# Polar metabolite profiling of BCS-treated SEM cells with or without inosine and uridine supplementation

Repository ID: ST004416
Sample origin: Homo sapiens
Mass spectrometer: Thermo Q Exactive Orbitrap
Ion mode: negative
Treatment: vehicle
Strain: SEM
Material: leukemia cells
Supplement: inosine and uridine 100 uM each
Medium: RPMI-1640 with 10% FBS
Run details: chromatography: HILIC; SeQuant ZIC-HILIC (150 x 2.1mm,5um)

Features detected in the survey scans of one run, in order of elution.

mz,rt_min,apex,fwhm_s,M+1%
322.001,6.85,2.4e5,17,-
322.980,6.85,2.3e5,74,-
71.014,6.87,8.5e5,7,-
368.072,6.87,4.3e5,15,33
279.068,6.87,3.0e5,5,-
291.083,6.87,2.7e5,27,-
247.027,6.87,2.0e5,24,-
368.966,6.87,1.3e5,8,-
105.009,6.89,3.4e5,7,-
329.073,6.89,3.2e5,14,-
106.997,6.89,2.2e5,19,-
315.033,6.89,1.4e5,9,-
135.026,6.91,1.3e6,16,-
299.062,6.91,6.6e5,15,-
166.016,6.91,3.0e5,78,-
203.037,6.91,2.7e5,9,-
184.962,6.91,2.3e5,14,-
353.036,6.91,1.8e5,25,-
100.008,6.91,1.6e5,5,-
170.011,6.91,1.5e5,5,-
163.020,6.93,1.0e6,14,-
135.038,6.93,5.6e5,16,-
101.005,6.93,4.9e5,10,-
157.124,6.93,3.4e5,58,-
76.764,6.93,2.0e5,19,-
266.998,6.93,1.5e5,39,-
96.009,6.93,1.4e5,53,-
394.009,6.95,3.2e5,15,-
322.994,6.95,2.4e5,16,-
145.032,6.95,2.4e5,15,-
161.027,6.95,1.7e5,19,-
336.327,6.95,1.7e5,46,-
245.971,6.95,1.4e5,32,-
279.177,6.95,1.3e5,13,-
101.061,6.95,1.3e5,25,-
311.169,6.97,1.6e6,53,14
349.039,6.97,1.6e6,19,-
325.184,6.97,1.5e6,68,21
255.233,6.97,1.5e6,73,16
487.039,6.97,1.1e6,7,14
323.008,6.97,8.8e5,8,-
339.200,6.97,8.6e5,50,25
189.022,6.97,7.2e5,6,-
418.995,6.97,7.0e5,8,-
295.013,6.97,6.2e5,6,-
446.990,6.97,6.1e5,13,-
459.044,6.97,5.9e5,9,-
515.034,6.97,5.6e5,12,-
262.061,6.97,5.2e5,9,-
297.153,6.97,5.1e5,28,-
290.056,6.97,4.6e5,6,-
85.010,6.97,4.0e5,17,-
127.022,6.97,4.0e5,3,-
320.062,6.97,3.0e5,14,-
352.069,6.97,2.8e5,19,-
83.762,6.97,2.7e5,16,-
247.063,6.97,2.5e5,9,-
351.002,6.97,2.4e5,13,-
124.989,6.97,2.3e5,21,-
260.981,6.97,2.2e5,9,-
85.008,6.97,1.9e5,27,-
117.021,6.99,1.3e6,37,-
157.013,6.99,5.1e5,17,-
86.025,6.99,3.3e5,51,-
377.034,6.99,3.2e5,21,-
373.062,6.99,3.1e5,23,-
73.029,6.99,3.1e5,12,-
141.020,6.99,2.9e5,6,-
367.973,6.99,1.3e5,40,-
129.032,6.99,1.3e5,19,-
189.041,7.01,1.0e6,31,-
135.042,7.01,3.3e5,16,-
325.058,7.01,3.1e5,23,-
163.037,7.01,2.9e5,16,-
135.020,7.01,2.9e5,17,-
185.008,7.01,2.5e5,15,-
273.073,7.01,2.2e5,10,-
307.190,7.01,1.7e5,27,-
330.046,7.01,1.6e5,8,-
102.977,7.01,1.6e5,14,-
162.972,7.03,4.6e5,12,-
163.082,7.03,4.1e5,22,-
163.015,7.03,3.8e5,19,-
558.997,7.03,2.2e5,14,-
365.012,7.03,2.1e5,12,-
397.008,7.03,1.6e5,17,-
102.028,7.03,1.4e5,13,-
112.989,7.04,7.7e5,10,-
88.988,7.04,4.9e5,40,-
130.089,7.04,1.9e5,7,-
395.044,7.04,1.8e5,31,-
72.993,7.04,1.4e5,29,-
138.039,7.04,9.4e4,8,-
179.057,7.06,3.0e5,24,-
354.068,7.06,2.6e5,19,-
315.033,7.06,2.3e5,8,-
153.032,7.06,1.9e5,37,-
171.067,7.06,1.3e5,7,-
144.032,7.06,1.3e5,25,-
118.016,7.06,1.2e5,31,-
100.040,7.08,3.3e5,35,-
98.025,7.08,2.6e5,72,-
205.160,7.08,1.9e5,71,-
203.038,7.08,1.2e5,12,-
141.021,7.10,2.6e5,7,-
96.977,7.10,1.6e5,39,-
88.040,7.12,1.5e6,31,-
376.050,7.12,3.8e5,23,-
152.037,7.12,1.4e5,6,-
275.002,7.14,3.0e5,16,-
114.021,7.14,2.6e5,28,-
165.020,7.14,2.2e5,49,-
185.010,7.14,1.9e5,13,-
323.026,7.14,1.5e5,13,-
157.088,7.14,1.1e5,9,-
181.073,7.16,5.4e5,19,-
335.016,7.16,1.5e5,20,-
353.089,7.16,1.5e5,10,-
198.987,7.16,9.5e4,15,-
80.965,7.18,1.2e6,60,-
362.054,7.18,5.4e5,20,-
334.057,7.18,4.2e5,14,-
175.045,7.18,2.8e5,23,-
140.037,7.18,1.4e5,13,-
223.046,7.18,1.3e5,13,-
257.030,7.18,1.1e5,13,-
139.024,7.18,1.1e5,21,-
172.959,7.18,8.4e4,12,-
160.026,7.20,6.2e5,23,-
76.970,7.20,3.2e5,37,-
200.998,7.20,2.7e5,54,-
295.885,7.20,2.0e5,13,-
422.996,7.20,1.5e5,9,-
187.026,7.20,1.2e5,12,-
346.059,7.22,2.0e5,29,-
101.005,7.22,2.0e5,13,-
282.054,7.22,1.6e5,21,-
292.067,7.22,1.6e5,14,-
315.057,7.22,1.4e5,7,-
96.960,7.22,1.3e5,29,-
330.020,7.22,1.3e5,16,-
131.000,7.22,1.3e5,15,-
74.025,7.22,9.4e4,14,-
218.031,7.22,7.9e4,14,-
343.052,7.24,8.1e5,15,12
112.989,7.24,6.4e5,8,-
318.064,7.24,2.3e5,23,-
123.903,7.24,1.9e5,19,-
297.883,7.24,1.8e5,13,-
262.065,7.26,2.5e5,54,-
116.984,7.26,2.1e5,32,-
212.974,7.26,1.3e5,19,-
173.006,7.26,1.3e5,9,-
169.015,7.26,8.7e4,9,-
143.073,7.26,7.7e4,12,-
128.984,7.28,2.9e5,34,-
95.980,7.28,2.5e5,27,-
361.057,7.28,2.1e5,38,-
81.046,7.28,1.8e5,30,-
302.052,7.28,1.6e5,21,-
199.171,7.28,1.1e5,27,-
170.995,7.28,1.0e5,19,-
265.148,7.28,8.3e4,12,-
155.036,7.28,8.0e4,12,-
317.016,7.28,6.7e4,7,-
71.014,7.30,1.6e6,25,-
323.043,7.30,1.3e6,20,-
350.041,7.30,7.1e5,20,-
375.998,7.30,4.4e5,15,-
333.027,7.30,3.6e5,24,-
277.943,7.30,2.1e5,19,-
363.093,7.30,1.9e5,17,-
393.981,7.30,1.4e5,14,-
364.055,7.30,1.3e5,17,-
497.023,7.30,1.2e5,15,-
361.039,7.30,1.2e5,12,-
137.026,7.30,1.0e5,14,-
212.998,7.30,9.7e4,9,-
145.009,7.32,1.4e6,9,-
289.037,7.32,1.3e6,25,-
322.047,7.32,3.8e5,16,-
391.069,7.32,2.9e5,31,-
331.028,7.32,2.5e5,24,-
285.025,7.32,1.9e5,27,-
339.037,7.32,1.0e5,6,-
367.014,7.32,9.1e4,8,-
316.036,7.33,4.7e5,20,-
305.032,7.33,2.2e5,25,-
192.041,7.33,1.7e5,21,-
84.009,7.33,1.1e5,22,-
145.009,7.35,1.6e6,8,-
367.998,7.35,1.6e5,24,-
295.067,7.37,1.3e5,10,-
112.005,7.37,1.3e5,22,-
85.010,7.37,1.2e5,8,-
288.041,7.39,3.5e5,27,-
352.041,7.39,3.2e5,18,-
349.022,7.39,1.8e5,18,-
367.033,7.39,1.8e5,22,-
239.004,7.39,1.5e5,27,-
